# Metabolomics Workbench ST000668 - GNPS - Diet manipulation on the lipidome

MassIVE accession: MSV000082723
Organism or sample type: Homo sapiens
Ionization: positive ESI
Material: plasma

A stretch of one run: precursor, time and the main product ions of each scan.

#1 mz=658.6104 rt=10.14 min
119.0869 58
121.0983 23
130.1595 109
133.0997 184
135.1152 25
145.0986 26
147.1134 26
159.1144 223
161.1348 41
173.1301 102
203.1693 61
213.1647 109
215.1765 62
227.1762 48
241.1928 66
255.2156 198
269.2235 87
367.3333 965
385.3465 664
623.5682 40
658.6149 999

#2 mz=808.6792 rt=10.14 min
147.1166 12
161.1309 16
233.2249 10
243.2086 11
279.2303 31
367.3344 338
369.3508 999
385.3441 44
509.4526 34
535.4682 29
537.4849 16
549.4853 32
563.5015 31
579.5308 76
647.5726 198
658.6086 68
664.5934 14
677.5806 16
694.5381 12
694.6088 59
808.6769 120

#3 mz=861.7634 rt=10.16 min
59.0626 130
184.0721 6
547.4687 23
549.4848 29
559.4670 31
561.4851 74
563.5001 36
573.4852 41
575.5005 42
577.5149 27
585.4844 22
587.5010 17
599.4998 33
601.5163 64
603.5283 8
760.5782 6
823.7153 5
840.8154 9
841.7254 29
846.7484 30
858.6420 8
858.7495 454
861.7624 999

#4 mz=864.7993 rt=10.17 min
59.0619 10
88.1123 38
369.3502 54
547.4687 10
551.4996 10
561.4803 25
563.4996 13
573.4842 11
575.5022 12
577.5143 27
599.4993 10
601.5176 22
638.5483 10
841.7294 14
846.7487 17
858.7511 187
861.7618 999

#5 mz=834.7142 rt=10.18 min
121.1120 44
135.1100 46
161.1272 84
175.1489 18
184.0699 72
247.2420 21
367.3341 359
369.3493 999
427.3802 27
535.4673 364
537.4760 61
537.4913 119
549.4836 186
549.5122 31
561.4681 126
561.4955 121
563.4962 276
575.5004 477
577.5084 96
589.5047 161
589.5415 193
591.5239 64
647.5727 354
817.6943 114
817.7125 171

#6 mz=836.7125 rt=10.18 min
147.1163 11
161.1318 13
279.2313 23
367.3347 196
369.3506 999
535.4691 15
537.4838 11
561.4854 11
563.4940 16
575.5020 13
647.5721 141
663.5673 15
834.7484 100
836.7105 353

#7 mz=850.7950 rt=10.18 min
59.0629 11
147.1165 14
161.1321 20
175.1478 10
243.2093 18
257.2266 10
259.2448 15
279.2309 16
287.2719 10
367.3356 146
369.3513 999
535.4614 10
549.4793 14
550.4855 17
551.4921 22
552.4938 19
563.4884 15
575.4979 16
576.5032 20
577.5025 22
578.5073 12
604.5231 11
647.5733 173
663.5718 15
818.7133 13
833.7281 17
834.7507 62
836.7104 347

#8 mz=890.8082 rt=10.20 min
88.1130 103
577.5172 27
581.8350 18
582.8374 33
583.8375 12
603.5304 13
613.8904 10
614.8890 12
851.7065 38
855.7398 11
873.7497 11
877.7213 169
884.7637 50
885.2830 21
887.2852 22
887.7767 999
888.2986 35
890.8070 559

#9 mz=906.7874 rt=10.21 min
88.1131 103
102.1280 10
369.3457 20
573.4793 10
575.5015 9
577.5145 56
579.5303 28
581.8343 11
582.8342 14
603.5313 27
617.4990 10
851.7215 12
855.7484 21
857.7582 9
873.7472 15
873.7814 10
877.7219 104
884.7627 31
887.7754 703
888.2916 26
890.2440 14
890.7290 104
890.8053 883
891.2454 144
906.7877 999

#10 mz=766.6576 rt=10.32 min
59.0614 20
133.0979 13
135.1133 21
145.1009 10
161.1324 56
175.1443 28
184.0653 44
189.1631 12
189.1786 24
233.2303 52
235.2489 26
279.2398 48
287.2717 29
367.3346 397
369.3504 999
370.3565 33
467.3810 31
493.3914 29
647.5623 47
647.5840 80
647.6465 11
766.6606 237

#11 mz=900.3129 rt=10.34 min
549.4871 47
575.5007 51
576.5045 26
577.5153 51
578.5205 34
579.5226 16
595.8484 122
596.8555 114
597.8615 44
599.4990 83
600.5038 194
601.5136 274
602.5201 243
603.5266 209
604.5352 55
605.5385 30
611.8771 70
612.8839 53
613.8895 20
625.5207 14
626.5200 40
627.5269 31
833.6982 13
848.7670 43
865.7247 999
882.7572 66
883.7642 134
900.3104 482

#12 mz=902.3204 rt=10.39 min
211.2053 14
239.2367 20
265.2527 21
367.3343 15
369.3503 202
521.4534 22
523.4703 718
547.7274 12
549.4860 999
551.5007 235
577.5164 648
579.5237 19
596.8542 36
597.8604 496
598.8618 38
601.5141 101
602.5190 262
603.5223 209
604.5333 135
605.5372 81
612.8826 20
613.8871 246
614.8928 25
822.7496 189
884.7702 28
885.7728 46
899.9077 15
902.3203 820

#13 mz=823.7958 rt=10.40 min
522.4570 16
523.4708 346
524.4744 628
549.4864 449
550.4896 999
551.5004 106
552.5051 211
577.5172 199
578.5209 543
806.7263 25
821.1142 21

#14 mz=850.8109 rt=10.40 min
239.2355 11
313.2727 11
523.4675 21
524.4721 34
549.4855 166
550.4897 474
551.4948 551
552.5050 405
553.5082 372
575.5023 210
576.5048 789
577.5084 999
578.5204 255
579.5238 249
603.5329 19
604.5353 86
605.5390 118
815.7373 11
823.7528 110
827.7060 180
833.7462 54
848.0453 33

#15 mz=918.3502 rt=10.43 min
611.9219 62
612.8829 441
613.8881 999
614.8956 445
615.3112 17
615.3439 22
615.5093 98
615.6994 41
615.8937 96
886.7833 15
892.8259 19
915.4084 57
918.3453 979

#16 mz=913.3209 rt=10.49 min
607.8514 17
608.8584 190
609.8651 221
610.8709 187
611.8771 120
612.8828 72
613.8882 29
894.8595 7
895.8636 12
913.3173 999

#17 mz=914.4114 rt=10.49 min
608.8577 169
609.8649 890
610.8722 999
611.8775 728
612.8835 386
613.8892 161
614.8910 22
911.3847 18

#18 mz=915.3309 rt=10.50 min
59.0625 6
609.8645 64
610.8711 417
611.8776 420
612.8838 256
613.8895 85
614.8922 11
912.3986 8
915.3285 999

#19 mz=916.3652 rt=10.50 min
610.8710 119
611.8764 999
612.8831 886
613.8896 342
614.8928 35
913.3908 18

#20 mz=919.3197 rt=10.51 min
611.8763 45
612.8840 89
613.8884 731
614.8915 999
615.8981 76
916.3384 63

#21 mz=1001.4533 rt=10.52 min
102.1278 59
612.8828 43
613.8890 545
614.8934 999
615.8953 67
919.3515 496

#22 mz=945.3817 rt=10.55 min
88.1128 44
315.2656 12
577.5175 119
599.5009 13
601.5184 31
603.5327 61
625.5209 24
627.5314 168
629.5462 47
653.5477 106
862.7814 17
891.7766 16
909.7868 120
926.8145 999
945.3750 639

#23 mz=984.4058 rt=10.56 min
88.1127 30
102.1285 10
577.5159 48
601.5141 12
603.5318 27
627.5324 60
629.5447 14
653.5460 54
862.7823 12
909.7851 65
926.8149 490
944.8583 42
945.3762 999
945.8646 396
946.3821 20
984.4042 279

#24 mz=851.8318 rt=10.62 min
239.2370 19
265.2524 12
549.4868 31
550.4913 49
551.5021 615
552.5051 807
576.6707 14
577.5168 889
578.5204 999
579.5317 21
580.5357 28
605.5477 14
606.5526 25
834.7602 31
849.0553 27

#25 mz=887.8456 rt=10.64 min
265.2520 29
266.2569 25
575.5039 11
576.5063 37
577.5164 339
578.5213 956
579.5251 999
580.5364 38
581.5425 29
603.5319 142
604.5370 533
605.5402 706
607.5596 12
861.7787 23
878.8038 260

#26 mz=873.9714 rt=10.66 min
175.1517 13
184.0730 17
203.1789 10
215.1794 17
243.2105 14
247.2403 12
259.2394 12
265.2492 23
273.2615 12
368.1863 10
369.3502 602
574.5929 10
575.5070 21
577.5140 547
601.5236 16
603.5302 999
786.5880 15

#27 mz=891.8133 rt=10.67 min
59.0630 12
577.5150 17
591.5327 84
592.5355 161
599.4979 20
603.5315 47
604.5357 82
618.5507 14
625.5125 13
881.7523 999
891.8148 650

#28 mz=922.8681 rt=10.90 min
74.0976 30
88.1128 33
135.1163 13
147.1169 35
149.1317 16
161.1319 39
175.1476 24
189.1637 14
203.1795 15
215.1779 24
217.1926 11
219.2102 13
229.1949 13
233.2254 24
243.2091 31
247.2426 17
257.2257 22
259.2421 28
273.2567 20
287.2720 28
369.3503 999
666.6155 168
922.8714 797

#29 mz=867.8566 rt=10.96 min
253.2526 20
577.6808 11
578.6808 24
579.5316 816
580.5350 999
581.5408 16
582.1095 27
865.0354 29

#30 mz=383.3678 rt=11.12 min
55.0583 29
57.0715 18
71.0880 10
81.0691 21
93.0714 17
95.0886 12
119.0863 13
123.1163 40
128.1053 13
130.1584 999
135.1206 41
147.1193 39
149.1342 11
161.1284 23
383.3678 128
